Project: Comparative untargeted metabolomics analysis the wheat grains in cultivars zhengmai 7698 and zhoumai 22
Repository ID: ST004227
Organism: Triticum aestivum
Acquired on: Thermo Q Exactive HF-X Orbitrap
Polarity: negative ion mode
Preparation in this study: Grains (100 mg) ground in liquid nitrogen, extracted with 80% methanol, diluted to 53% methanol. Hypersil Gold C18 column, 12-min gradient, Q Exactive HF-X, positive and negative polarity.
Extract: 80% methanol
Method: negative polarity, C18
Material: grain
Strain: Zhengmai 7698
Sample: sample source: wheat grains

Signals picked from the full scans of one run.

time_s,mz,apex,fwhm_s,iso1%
490,285.2435,7.7e6,10,19
490,401.1853,1.0e6,4,-
490,718.8562,2.9e6,88,-
490,337.1996,1.6e6,5,-
491,269.2123,5.1e6,5,17
491,225.0073,2.0e6,8,-
492,675.3602,6.0e6,5,32
492,789.3537,1.8e6,5,39
492,397.1353,1.3e6,4,-
492,721.3660,6.9e6,5,41
493,243.1964,6.6e6,4,15
493,311.1843,3.8e6,4,18
493,391.2602,1.8e6,5,25
493,112.9819,1.4e6,4,-
494,514.8933,6.8e6,137,-
494,786.8437,1.6e6,90,-
495,650.8687,4.0e6,100,16
495,277.1445,2.3e6,4,21
495,175.9587,1.8e6,152,-
495,345.1318,1.1e6,5,-
496,582.8810,5.6e6,135,-
496,279.1635,3.7e6,5,16
496,339.2540,1.4e6,5,22
497,568.9640,1.5e6,5,-
498,238.9315,1.9e6,153,-
498,647.3288,1.3e6,7,35
498,593.2737,2.1e6,5,28
498,601.3231,1.7e6,5,33
498,112.9871,1.3e6,7,-
499,569.1935,7.9e6,5,25
499,637.1810,4.5e6,4,24
499,363.2154,3.9e6,8,22
499,617.4765,3.0e6,3,31
499,296.2312,2.6e6,7,-
499,381.1955,2.1e6,5,22
499,355.2019,2.0e6,5,-
499,841.1433,1.9e6,5,29
499,319.2252,1.2e6,6,-
499,699.1514,1.1e6,4,-
499,685.4640,1.0e6,3,43
